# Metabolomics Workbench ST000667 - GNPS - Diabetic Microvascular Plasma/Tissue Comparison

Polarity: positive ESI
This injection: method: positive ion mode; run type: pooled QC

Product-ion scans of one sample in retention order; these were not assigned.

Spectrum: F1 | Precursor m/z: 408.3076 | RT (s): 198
|Ion m/z|height|
|---:|---:|
|81.0197|16|
|94.0260|6|
|136.0720|5|
|149.0233|5|
|150.0879|7|
|164.1041|8|
|178.1203|10|
|192.1355|6|
|206.1538|14|
|220.1681|17|
|221.1758|95|
|248.1601|10|
|249.1712|6|
|249.2117|6|
|250.1769|100|
|266.1725|33|
|278.2118|6|
|294.1675|8|
|362.3047|23|
|367.2770|7|
|391.2844|5|
|408.3076|76|

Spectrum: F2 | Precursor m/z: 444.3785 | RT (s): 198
|Ion m/z|height|
|---:|---:|
|59.0631|83|
|310.2120|6|
|323.2247|9|
|324.2287|35|
|341.2403|8|
|342.2404|17|
|384.2490|12|
|444.3772|100|

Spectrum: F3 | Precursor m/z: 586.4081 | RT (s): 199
|Ion m/z|height|
|---:|---:|
|119.0859|17|
|279.2309|5|
|289.2526|11|
|297.2447|5|
|302.3038|11|
|465.2430|8|
|475.0153|14|
|491.0312|6|
|523.4675|4|
|526.0289|4|
|551.4783|6|
|569.3813|100|
|569.4700|11|
|586.4149|52|

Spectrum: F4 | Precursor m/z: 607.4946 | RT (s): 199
|Ion m/z|height|
|---:|---:|
|59.0630|14|
|165.0923|14|
|323.2234|100|
|341.2337|37|
|413.0398|5|
|413.2634|5|
|431.3781|21|
|461.2040|5|
|547.2427|12|
|565.2437|4|
|589.1506|5|
|590.4849|5|
|607.4915|96|

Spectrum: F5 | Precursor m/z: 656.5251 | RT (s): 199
|Ion m/z|height|
|---:|---:|
|59.0625|16|
|89.0580|6|
|133.0834|8|
|177.1114|5|
|527.1672|4|
|549.2798|4|
|582.2405|15|
|583.2500|30|
|591.3708|6|
|596.3474|6|
|596.3749|6|
|598.4670|9|
|621.1754|13|
|639.3082|100|
|639.5093|48|

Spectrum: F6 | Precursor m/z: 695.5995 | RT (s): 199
|Ion m/z|height|
|---:|---:|
|59.0630|44|
|217.0164|34|
|329.2419|20|
|351.3069|55|
|355.2133|7|
|373.2279|4|
|411.0430|36|
|501.4025|7|
|517.2518|5|
|580.5378|100|
|635.1915|9|
|635.4056|7|
|635.4342|18|
|635.4577|47|
|695.6084|9|

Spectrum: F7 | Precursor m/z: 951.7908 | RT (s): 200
|Ion m/z|height|
|---:|---:|
|323.2209|8|
|341.2316|8|
|605.3695|4|
|607.4884|36|
|625.4995|7|
|667.3664|4|
|667.5168|100|
|891.4761|10|
|891.7707|29|

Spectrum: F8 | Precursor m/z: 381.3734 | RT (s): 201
|Ion m/z|height|
|---:|---:|
|57.0730|8|
|59.0652|17|
|109.1080|15|
|172.9452|40|
|174.9390|19|
|195.0400|39|
|218.9936|11|
|232.9785|16|
|240.9860|45|
|252.0428|6|
|258.9955|17|
|260.9520|100|
|260.9924|35|
|321.0131|71|
|321.0944|26|
|321.2090|29|
|323.2146|13|
|323.2349|32|
|339.2189|7|
|341.2220|33|
|363.3456|62|
|381.3736|11|

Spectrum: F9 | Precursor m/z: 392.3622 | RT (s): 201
|Ion m/z|height|
|---:|---:|
|59.0633|100|
|113.1321|7|
|149.0252|16|
|150.0281|8|
|167.0355|6|
|197.0373|4|
|204.1920|11|
|234.2051|44|
|271.9440|8|
|289.9442|15|
|332.3013|5|
|392.3615|19|

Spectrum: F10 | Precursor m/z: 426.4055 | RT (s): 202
|Ion m/z|height|
|---:|---:|
|59.0640|100|
|391.3568|33|
|391.3760|9|
|409.3632|21|
|409.3761|14|

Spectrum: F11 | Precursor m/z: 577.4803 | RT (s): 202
|Ion m/z|height|
|---:|---:|
|195.0328|5|
|265.2165|3|
|279.2338|4|
|307.2617|3|
|391.3572|5|
|403.9856|6|
|405.3555|3|
|405.3730|8|
|417.3424|4|
|419.3824|7|
|435.3488|10|
|449.3559|3|
|449.3846|3|
|465.9876|4|
|477.3967|5|
|517.2225|3|
|517.2586|19|
|523.4429|9|
|541.4571|9|
|541.4747|4|
|559.4731|62|
|577.4786|100|

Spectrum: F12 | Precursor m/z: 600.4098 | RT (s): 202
|Ion m/z|height|
|---:|---:|
|119.0806|14|
|195.0238|8|
|195.0445|13|
|219.1750|73|
|220.1758|100|
|221.1806|38|
|222.1832|22|
|415.2580|19|
|475.0053|8|
|480.2332|8|
|541.3087|21|
|541.3362|38|
|547.4960|22|
|563.0798|22|
|582.4769|18|
|583.3798|31|

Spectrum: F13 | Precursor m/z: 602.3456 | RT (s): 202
|Ion m/z|height|
|---:|---:|
|164.1072|2|
|192.1334|2|
|206.1511|1|
|217.0196|6|
|217.0332|6|
|219.1780|2|
|221.1768|11|
|250.1772|12|
|266.1683|4|
|266.1748|2|
|408.3044|23|
|408.3239|6|
|451.9882|2|
|476.9982|3|
|602.3505|100|

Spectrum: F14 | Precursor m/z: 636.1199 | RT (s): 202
|Ion m/z|height|
|---:|---:|
|135.0671|8|
|197.0755|16|
|384.9530|32|
|388.9822|9|
|402.9580|16|
|446.9726|34|
|451.0046|9|
|462.9995|55|
|464.9760|25|
|508.9839|5|
|523.0366|6|
|525.0168|100|
|541.0455|70|
|543.0394|14|
|587.0349|12|
|601.0800|64|
|617.9909|5|
|619.1017|18|
|636.1237|42|

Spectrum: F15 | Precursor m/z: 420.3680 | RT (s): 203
|Ion m/z|height|
|---:|---:|
|89.0613|7|
|149.0226|9|
|171.1354|38|
|177.1131|28|
|183.2103|24|
|221.1342|5|
|268.9801|24|
|295.0011|19|
|313.0084|29|
|325.0379|100|
|338.2008|20|
|403.2302|72|

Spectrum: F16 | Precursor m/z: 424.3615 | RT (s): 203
|Ion m/z|height|
|---:|---:|
|81.0713|4|
|133.0851|11|
|149.0224|27|
|237.1504|41|
|239.1486|79|
|252.1335|7|
|266.1476|15|
|323.2231|87|
|341.2327|64|
|341.2473|41|
|364.2165|5|
|364.2509|18|
|401.2531|14|
|407.3311|31|
|407.3476|37|
|424.3590|100|

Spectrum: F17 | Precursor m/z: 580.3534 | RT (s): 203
|Ion m/z|height|
|---:|---:|
|116.9674|14|
|152.9904|7|
|184.0713|4|
|195.0372|100|
|281.0481|8|
|355.0724|23|
|524.3623|8|
|545.1577|14|
|545.4740|6|
|580.3597|26|

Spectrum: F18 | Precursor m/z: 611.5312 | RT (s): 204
|Ion m/z|height|
|---:|---:|
|59.0641|39|
|161.0936|17|
|195.0319|23|
|221.0845|16|
|277.2285|16|
|279.2383|16|
|297.2451|47|
|356.0623|37|
|356.0810|29|
|468.3360|17|
|491.3362|33|
|507.2654|33|
|509.3457|29|
|525.2836|22|
|549.3936|19|
|553.2533|38|
|553.4248|23|
|575.3994|41|
|576.1558|19|
|576.5081|32|
|594.4770|56|
|611.5386|100|

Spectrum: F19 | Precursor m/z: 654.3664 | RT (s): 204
|Ion m/z|height|
|---:|---:|
|353.1870|4|
|581.2744|11|
|637.3228|100|

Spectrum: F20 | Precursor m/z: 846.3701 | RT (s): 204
|Ion m/z|height|
|---:|---:|
|279.1216|10|
|397.2015|6|
|551.2325|25|
|561.1940|4|
|581.2708|9|
|637.3078|15|
|695.2729|6|
|829.3434|100|
|846.3721|80|

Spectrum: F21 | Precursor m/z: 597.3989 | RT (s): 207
|Ion m/z|height|
|---:|---:|
|59.0637|5|
|195.0381|5|
|219.1739|100|
|319.2250|5|
|562.1450|5|
|562.4879|10|
|597.4034|57|

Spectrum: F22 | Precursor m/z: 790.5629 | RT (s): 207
|Ion m/z|height|
|---:|---:|
|154.1207|1|
|177.0910|4|
|184.0729|12|
|591.3338|1|
|772.5481|19|
|790.5599|100|

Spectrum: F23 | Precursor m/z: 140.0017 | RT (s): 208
|Ion m/z|height|
|---:|---:|
|56.9678|12|
|96.0788|16|
|98.9749|100|

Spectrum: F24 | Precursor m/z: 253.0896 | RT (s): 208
|Ion m/z|height|
|---:|---:|
|59.0631|34|
|116.9681|73|
|134.9786|4|
|195.0358|100|
|253.0884|12|

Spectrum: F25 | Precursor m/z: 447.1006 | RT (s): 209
|Ion m/z|height|
|---:|---:|
|59.0660|5|
|73.0544|6|
|116.9634|5|
|195.0350|100|
|223.0658|6|
|253.0924|34|
|329.0046|13|
|341.0092|10|
|371.0649|11|
|389.0701|15|
|429.0710|11|
|429.0988|6|

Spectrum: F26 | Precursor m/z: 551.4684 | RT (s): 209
|Ion m/z|height|
|---:|---:|
|59.0641|15|
|135.0765|13|
|217.0148|17|
|279.2393|19|
|337.2187|28|
|357.0722|15|
|393.2997|83|
|431.2538|100|
|439.1421|36|
|439.1589|24|
|453.3091|33|
|487.4536|34|
|491.2875|60|
|491.3452|26|
|509.1476|26|
|515.4465|79|
|518.1450|9|
|533.4488|89|
|534.1788|9|
|534.2767|27|
|534.4652|80|
|551.4727|90|

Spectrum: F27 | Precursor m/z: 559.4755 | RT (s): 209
|Ion m/z|height|
|---:|---:|
|125.0542|1|
|195.0392|1|
|243.0124|3|
|333.2793|1|
|355.0695|4|
|358.0623|2|
|365.1453|4|
|449.1749|5|
|499.1705|3|
|501.3296|3|
|523.4373|5|
|541.4606|16|
|559.4708|100|

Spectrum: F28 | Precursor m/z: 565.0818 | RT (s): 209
|Ion m/z|height|
|---:|---:|
|116.9698|5|
|195.0348|37|
|223.0465|8|
|266.9954|8|
|268.0023|9|
|310.9978|15|
|329.0079|12|
|355.0713|12|
|356.0638|24|
|371.0539|100|
|509.1815|4|
|530.1677|10|
|530.1835|18|
|565.0867|14|

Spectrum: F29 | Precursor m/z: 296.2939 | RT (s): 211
|Ion m/z|height|
|---:|---:|
|55.0588|1|
|59.0559|1|
|87.0444|1|
|88.0838|1|
|114.0057|2|
|116.9695|7|
|117.9739|4|
|121.0246|2|
|134.9716|1|
|149.0225|17|
|149.0400|4|
|150.0390|5|
|166.0098|4|
|184.0190|8|
|195.0375|7|
|196.0376|12|
|205.0876|2|
|237.0824|5|
|238.0869|11|
|240.0794|1|
|279.1760|6|
|296.2945|100|

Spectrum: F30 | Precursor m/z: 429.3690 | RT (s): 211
|Ion m/z|height|
|---:|---:|
|59.0632|100|
|195.0358|6|
|310.9906|5|
|329.0047|6|
|341.0164|10|
|371.0523|24|
|429.3637|80|

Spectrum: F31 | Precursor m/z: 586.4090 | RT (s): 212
|Ion m/z|height|
|---:|---:|
|119.0867|21|
|135.0801|13|
|195.0382|19|
|273.2583|5|
|279.2345|4|
|281.1401|6|
|289.2532|6|
|400.9852|6|
|425.3330|7|
|435.3124|8|
|462.9872|7|
|475.0024|29|
|475.0236|12|
|491.0262|23|
|551.0673|12|
|551.0808|4|
|569.0900|7|
|569.3799|100|
|569.4219|7|

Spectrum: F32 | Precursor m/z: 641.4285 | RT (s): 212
|Ion m/z|height|
|---:|---:|
|195.0354|13|
|219.1732|100|
|361.2326|6|
|371.0511|14|
|383.1322|4|
|389.0562|6|
|458.3954|8|
|565.0833|5|
|582.3988|9|
|606.1877|33|

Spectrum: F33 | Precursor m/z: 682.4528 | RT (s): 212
|Ion m/z|height|
|---:|---:|
|59.0636|15|
|119.0837|8|
|133.0654|3|
|161.0988|4|
|219.1760|4|
|237.1684|7|
|341.0168|2|
|355.0722|10|
|397.1874|5|
|411.1685|2|
|429.0829|11|
|487.1385|12|
|531.2735|24|
|545.2494|6|
|565.0833|4|
|609.2682|9|
|622.1896|12|
|637.3325|5|
|647.1932|8|
|665.3395|32|
|665.3611|6|
|682.4460|100|

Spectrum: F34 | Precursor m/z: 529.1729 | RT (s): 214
|Ion m/z|height|
|---:|---:|
|59.0625|10|
|87.0431|8|
|113.0962|47|
|195.0353|9|
|209.0229|19|
|266.9959|61|
|315.1421|11|
|327.9639|27|
|328.9687|8|
|329.9447|8|
|329.9686|15|
|355.0701|79|
|381.0182|4|
|408.8860|17|
|417.0295|67|
|418.0104|20|
|418.0410|100|
|434.0625|31|
|448.9943|7|
|469.2794|9|

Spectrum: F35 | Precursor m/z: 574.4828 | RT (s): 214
|Ion m/z|height|
|---:|---:|
|277.2159|17|
|279.2307|18|
|333.2762|4|
|373.3046|6|
|437.3372|5|
|487.3755|5|
|521.4341|7|
|539.4587|5|
|557.4536|100|

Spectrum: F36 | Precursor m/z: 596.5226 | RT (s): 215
|Ion m/z|height|
|---:|---:|
|119.0789|4|
|207.1009|5|
|279.2275|5|
|525.4654|18|
|543.4727|34|
|561.1501|5|
|561.4837|100|
|578.4813|5|
|579.4953|48|
|596.5262|12|

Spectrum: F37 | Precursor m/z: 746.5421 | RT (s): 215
|Ion m/z|height|
|---:|---:|
|59.0631|3|
|177.0900|14|
|184.0719|8|
|217.0178|2|
|547.3181|1|
|643.3809|3|
|728.5026|8|
|728.5383|27|
|729.3497|5|
|746.5383|100|

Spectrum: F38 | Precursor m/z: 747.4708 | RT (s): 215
|Ion m/z|height|
|---:|---:|
|59.0638|8|
|177.0880|7|
|382.1444|6|
|400.1464|16|
|438.2154|6|
|506.1949|81|
|544.2377|11|
|553.2338|6|
|553.2445|7|
|553.2725|9|
|553.4291|12|
|562.2519|42|
|600.3036|5|
|618.3092|100|
|623.0676|5|
|674.3743|49|
|687.3862|16|
|729.5152|26|
|729.5410|6|
|730.3563|7|
|730.4546|21|
|747.4677|49|

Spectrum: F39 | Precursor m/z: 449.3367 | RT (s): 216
|Ion m/z|height|
|---:|---:|
|59.0630|100|
|131.0840|12|
|153.1317|10|
|195.0425|7|
|279.2279|9|
|282.9463|26|
|343.0089|5|
|372.0924|25|
|404.9693|10|
|431.1078|5|
|449.3431|21|

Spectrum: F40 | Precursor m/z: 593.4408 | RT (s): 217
|Ion m/z|height|
|---:|---:|
|59.0624|4|
|133.0865|10|
|152.9889|1|
|195.0355|16|
|279.2220|1|
|279.2360|3|
|291.2294|3|
|297.2404|11|
|339.2521|3|
|356.0786|2|
|428.7331|2|
|497.2889|4|
|522.4481|3|
|533.2144|1|
|557.4625|6|
|558.4481|3|
|558.4707|4|
|576.3459|8|
|576.4547|11|
|584.9167|9|
|584.9349|10|
|593.4400|100|

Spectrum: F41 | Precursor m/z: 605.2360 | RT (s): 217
|Ion m/z|height|
|---:|---:|
|59.0616|16|
|59.0705|13|
|129.0728|7|
|217.0155|100|
|356.0685|29|
|411.0403|29|
|411.0582|50|
|494.0149|5|
|510.1630|10|
|605.2442|51|

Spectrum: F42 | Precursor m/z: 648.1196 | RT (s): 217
|Ion m/z|height|
|---:|---:|
|135.0629|27|
|400.9846|9|
|462.9912|8|
|475.0024|100|
|537.0136|94|
|553.0449|46|
|553.0839|8|
|603.9374|4|
|613.0659|10|
|613.0919|11|
|631.0903|19|
|648.1189|40|

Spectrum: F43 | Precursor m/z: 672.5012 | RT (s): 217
|Ion m/z|height|
|---:|---:|
|171.1037|2|
|227.1297|19|
|381.2178|12|
|381.2462|3|
|399.2436|39|
|467.3707|5|
|475.0375|6|
|483.3664|31|
|565.0628|5|
|637.1487|9|
|637.1737|2|
|637.4537|18|
|637.4760|15|
|655.2206|6|
|655.3308|4|
|655.3868|6|
|672.4967|100|

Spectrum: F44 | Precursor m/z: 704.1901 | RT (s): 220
|Ion m/z|height|
|---:|---:|
|177.0928|17|
|178.0940|6|
|207.0285|6|
|223.0586|7|
|267.0033|5|
|281.0427|5|
|281.0533|14|
|297.0770|11|
|299.0578|10|
|324.9983|5|
|341.0138|28|
|355.0684|100|
|371.1011|45|
|373.0794|14|
|429.0912|47|
|445.1191|15|
|447.0924|16|
|452.8530|5|
|503.1013|6|
|669.1334|6|
|669.1578|13|
|704.1870|92|

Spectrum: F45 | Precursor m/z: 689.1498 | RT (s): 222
|Ion m/z|height|
|---:|---:|
|59.0629|29|
|105.0697|3|
|285.1692|4|
|356.0687|3|
|431.2286|12|
|432.2423|8|
|490.0629|4|
|522.9324|4|
|524.8690|3|
|551.3009|2|
|552.2893|7|
|616.1765|6|
|616.2098|2|
|627.2170|11|
|638.0900|2|
|645.2865|2|
|652.1748|5|
|654.1143|11|
|654.1792|2|
|671.3425|6|
|672.3467|8|
|689.1471|100|

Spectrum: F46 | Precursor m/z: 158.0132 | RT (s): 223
|Ion m/z|height|
|---:|---:|
|54.9887|5|
|80.9719|25|
|98.9832|100|
|141.0402|26|

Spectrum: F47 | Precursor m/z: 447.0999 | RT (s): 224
|Ion m/z|height|
|---:|---:|
|59.0624|15|
|116.9682|19|
|134.9791|5|
|195.0366|100|
|253.0881|59|
|254.9829|7|
|371.0523|6|

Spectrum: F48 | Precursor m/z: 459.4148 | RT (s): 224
|Ion m/z|height|
|---:|---:|
|59.0623|100|
|234.9124|16|
|276.9483|6|
|324.2281|28|
|325.2323|50|
|343.2353|39|
|398.9944|21|
|459.4202|63|

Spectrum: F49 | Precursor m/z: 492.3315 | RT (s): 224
|Ion m/z|height|
|---:|---:|
|116.9685|11|
|195.0348|100|
|251.0469|19|
|307.1073|32|
|341.0145|10|
|363.1724|63|
|419.2335|20|
|419.2565|5|
|429.0765|5|
|457.1183|5|
|475.2959|68|
|492.3242|36|

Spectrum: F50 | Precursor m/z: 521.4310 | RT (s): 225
|Ion m/z|height|
|---:|---:|
|59.0623|27|
|109.0989|6|
|116.9646|6|
|195.0355|100|
|252.9408|9|
|327.2261|80|
|342.2407|15|
|345.2249|10|
|381.2918|77|
|401.2613|16|
|441.2911|17|
|441.3237|17|
|461.2705|29|
|504.3300|25|

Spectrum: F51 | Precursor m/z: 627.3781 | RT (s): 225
|Ion m/z|height|
|---:|---:|
|59.0665|14|
|116.9669|25|
|147.0779|5|
|161.0918|20|
|238.9966|6|
|282.0494|7|
|355.0578|22|
|355.0790|22|
|356.0652|100|
|370.0789|23|
|445.1284|33|
|459.2496|8|
|503.2324|9|
|567.2546|14|
|592.1853|10|
|592.2128|29|
|610.3304|19|
|627.3807|69|

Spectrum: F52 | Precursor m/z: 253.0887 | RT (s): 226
|Ion m/z|height|
|---:|---:|
|59.0631|37|
|116.9679|64|
|134.9789|7|
|195.0358|100|
|253.0877|13|

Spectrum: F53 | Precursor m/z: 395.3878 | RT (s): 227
|Ion m/z|height|
|---:|---:|
|59.0648|13|
|83.0867|19|
|97.1049|14|
|98.9408|15|
|121.1008|8|
|139.1520|9|
|163.1459|12|
|195.0358|20|
|195.1283|10|
|201.0471|84|
|205.1938|7|
|216.9579|7|
|228.9602|15|
|233.2274|15|
|256.9657|20|
|274.9313|20|
|279.2610|16|
|314.9974|13|
|334.9876|4|
|377.3391|14|
|377.3670|51|
|395.3851|100|

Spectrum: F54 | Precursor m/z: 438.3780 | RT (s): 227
|Ion m/z|height|
|---:|---:|
|59.0645|4|
|89.0615|32|
|133.0869|25|
|149.0223|6|
|177.1092|8|
|239.1507|100|
|257.9684|6|
|337.2341|11|
|355.2535|10|
|403.2812|5|
|403.3628|8|
|421.3268|8|
|421.3507|40|
|438.3783|84|

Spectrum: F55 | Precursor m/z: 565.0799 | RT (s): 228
|Ion m/z|height|
|---:|---:|
|195.0360|24|
|329.0075|17|
|353.0370|6|
|371.0550|100|
|565.0881|8|

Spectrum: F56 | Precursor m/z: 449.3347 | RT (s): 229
|Ion m/z|height|
|---:|---:|
|59.0634|100|
|116.9808|8|
|238.9774|12|
|253.1398|12|
|359.2150|10|
|414.3445|11|

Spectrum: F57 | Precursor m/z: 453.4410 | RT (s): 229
|Ion m/z|height|
|---:|---:|
|59.0618|37|
|177.1496|2|
|217.0189|10|
|239.1497|3|
|240.1374|29|
|259.0623|11|
|418.3815|28|
|436.3797|22|
|453.4390|100|

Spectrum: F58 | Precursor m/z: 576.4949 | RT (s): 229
|Ion m/z|height|
|---:|---:|
|95.0901|4|
|279.2310|44|
|355.0688|6|
|407.3287|6|
|523.4445|12|
|541.4568|35|
|559.3828|13|
|559.4256|5|
|559.4682|100|
|576.5004|40|

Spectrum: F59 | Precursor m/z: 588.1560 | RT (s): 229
|Ion m/z|height|
|---:|---:|
|135.0627|30|
|197.0783|4|
|326.9661|59|
|341.0153|6|
|344.9737|9|
|388.9797|9|
|403.0337|15|
|415.0359|77|
|465.0492|14|
|477.0512|100|
|481.0804|13|
|493.0854|26|
|553.1192|28|
|571.1280|22|
|588.1566|23|

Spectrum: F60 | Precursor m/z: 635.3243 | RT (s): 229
|Ion m/z|height|
|---:|---:|
|59.0662|1|
|163.1178|4|
|215.1373|3|
|219.1773|9|
|223.0589|2|
|271.2087|3|
|361.1046|6|
|411.0831|3|
|467.1328|9|
|467.1515|4|
|514.9738|1|
|523.1838|5|
|523.2107|17|
|579.2604|21|
|579.2804|2|
|618.1909|13|
|635.3258|100|
